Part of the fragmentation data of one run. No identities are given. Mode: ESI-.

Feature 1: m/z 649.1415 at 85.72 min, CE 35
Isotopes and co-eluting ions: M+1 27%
387.071 45
521.657 33
585.277 37
587.513 67
605.159 999
607.267 43
613.349 34
631.342 83

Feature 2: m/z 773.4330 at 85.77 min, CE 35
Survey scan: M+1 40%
387.419 296
443.338 212
493.595 99
518.491 229
536.641 297
537.502 298
543.334 169
637.434 129
642.867 192
677.208 122
688.861 278
692.852 999
694.868 99
713.349 443
719.366 333
726.568 91
727.460 244
755.407 489

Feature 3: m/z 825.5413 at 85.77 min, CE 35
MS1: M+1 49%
765.393 80
766.484 999

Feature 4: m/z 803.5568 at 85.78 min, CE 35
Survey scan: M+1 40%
743.433 999

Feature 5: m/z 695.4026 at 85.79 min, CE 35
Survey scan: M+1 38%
279.191 46
441.282 64
444.288 30
461.314 82
462.255 72
630.943 999
650.900 56
677.090 84

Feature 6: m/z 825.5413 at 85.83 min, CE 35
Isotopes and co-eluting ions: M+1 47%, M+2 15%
765.708 200
766.491 999
780.548 35

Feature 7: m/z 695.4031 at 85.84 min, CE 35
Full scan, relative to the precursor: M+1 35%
249.283 43
279.313 36
433.337 37
439.040 67
441.434 53
462.345 58
463.322 50
630.895 999
651.330 41
676.933 60
677.581 40

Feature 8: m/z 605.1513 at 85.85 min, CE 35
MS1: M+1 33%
269.171 999
443.159 39
455.308 42
473.203 314
545.210 271
563.200 574
569.296 33

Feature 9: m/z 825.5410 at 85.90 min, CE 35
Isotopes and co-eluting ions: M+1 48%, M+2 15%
765.792 324
766.476 999
780.371 35

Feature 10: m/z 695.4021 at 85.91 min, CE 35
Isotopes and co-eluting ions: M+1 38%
279.203 40
441.400 40
461.227 35
462.297 45
463.330 66
631.093 999
677.174 126

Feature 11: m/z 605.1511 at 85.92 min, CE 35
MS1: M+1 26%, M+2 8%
269.134 999
311.129 42
443.205 53
473.257 235
545.156 294
563.237 609

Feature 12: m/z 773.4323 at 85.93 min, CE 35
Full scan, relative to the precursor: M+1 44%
248.920 102
493.318 142
520.267 189
546.270 171
557.213 167
565.447 90
569.101 90
601.139 91
605.866 214
670.063 170
684.065 138
697.408 101
700.284 228
713.757 195
727.951 324
728.653 999
738.112 95
753.835 180

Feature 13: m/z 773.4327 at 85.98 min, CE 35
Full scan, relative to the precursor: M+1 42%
280.076 197
393.128 250
400.477 174
444.264 110
455.069 207
493.543 167
537.221 178
573.182 273
630.271 151
671.954 102
691.024 74
696.299 158
706.550 95
728.591 999
732.382 91
752.629 239
755.187 334
756.234 131

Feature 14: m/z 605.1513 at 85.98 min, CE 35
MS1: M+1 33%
269.129 999
311.143 38
443.236 43
455.115 31
473.288 335
545.281 366
563.247 698

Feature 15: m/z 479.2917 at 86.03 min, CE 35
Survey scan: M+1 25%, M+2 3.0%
281.277 999

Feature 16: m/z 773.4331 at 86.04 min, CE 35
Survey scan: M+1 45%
285.016 116
291.270 173
307.181 198
335.038 128
444.494 104
578.196 103
622.480 97
626.195 190
678.095 420
683.457 141
695.825 406
711.447 128
715.349 110
728.392 999
729.684 222
746.549 149
755.319 232
756.471 458

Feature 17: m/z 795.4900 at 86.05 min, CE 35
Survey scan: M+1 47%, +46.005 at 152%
249.252 187
253.122 214
290.711 39
309.262 167
327.223 192
485.082 35
537.724 37
545.198 247
559.550 56
563.240 118
730.967 999
749.250 115
751.112 32
751.738 31

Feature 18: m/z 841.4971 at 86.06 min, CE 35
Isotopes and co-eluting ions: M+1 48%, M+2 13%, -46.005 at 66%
343.127 426
394.420 346
438.421 176
453.157 235
623.884 453
628.512 319
647.597 260
721.235 384
738.325 175
765.850 187
777.045 235
781.296 281
786.127 354
795.392 380
796.364 175
806.514 480
824.352 999
827.161 308

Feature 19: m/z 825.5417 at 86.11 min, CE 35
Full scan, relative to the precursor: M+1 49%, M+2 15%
765.350 999

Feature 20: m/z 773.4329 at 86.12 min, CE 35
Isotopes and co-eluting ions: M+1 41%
375.255 290
381.086 380
453.392 369
539.522 367
603.413 326
677.033 266
685.595 589
695.028 266
699.604 301
708.901 278
711.279 357
717.575 651
726.757 389
728.325 575
729.090 277
743.928 255
753.141 409
755.222 999

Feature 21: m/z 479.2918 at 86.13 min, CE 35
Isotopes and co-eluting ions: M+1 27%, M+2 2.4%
140.960 66
196.994 999
215.242 586
279.044 79
282.339 296
317.046 74
329.083 64
364.985 72
401.381 147
417.398 149
429.211 65
433.225 149
435.408 344
442.451 96
461.402 221
462.353 523
463.411 522
479.294 94

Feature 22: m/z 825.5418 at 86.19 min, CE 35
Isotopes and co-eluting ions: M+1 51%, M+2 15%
765.340 999

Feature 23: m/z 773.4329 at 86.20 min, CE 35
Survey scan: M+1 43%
287.263 171
363.691 136
384.253 181
431.406 149
443.545 119
531.256 93
605.381 245
653.370 576
671.069 452
698.719 128
700.067 228
709.024 304
713.523 110
721.070 422
727.508 652
728.958 999
734.736 252
737.377 119

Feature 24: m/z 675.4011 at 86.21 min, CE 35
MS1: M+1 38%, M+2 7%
215.106 999
395.149 48
413.390 52
476.790 42
477.392 497
629.572 43
639.113 40
655.165 34
656.760 60
657.483 54

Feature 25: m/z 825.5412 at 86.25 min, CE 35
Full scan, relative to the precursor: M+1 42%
764.806 122
765.535 999

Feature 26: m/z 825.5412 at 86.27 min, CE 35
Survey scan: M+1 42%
766.304 999

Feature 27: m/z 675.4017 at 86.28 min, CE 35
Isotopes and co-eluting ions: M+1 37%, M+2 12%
215.117 802
279.350 999
413.159 35
477.318 320
631.179 34
655.184 71
657.218 38

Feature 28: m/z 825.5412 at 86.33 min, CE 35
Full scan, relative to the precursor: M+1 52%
766.406 999
780.488 31

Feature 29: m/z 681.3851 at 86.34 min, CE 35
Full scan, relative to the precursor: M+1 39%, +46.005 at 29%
211.104 30
213.068 52
249.212 332
253.194 33
431.304 286
449.248 999
463.405 32
637.234 54
662.814 64
663.683 36

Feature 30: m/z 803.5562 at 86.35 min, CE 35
743.412 999

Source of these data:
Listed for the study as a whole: Petroselinum crispum, blank sample
MS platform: LTQ-FT (Thermo Fisher Scientific)
Run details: treatment: greenhouse grown, 15N labeled; cultivar: Paramount; tissue: shoot; organism: Petroselinum crispum
Data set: LC-MS analysis of parsley
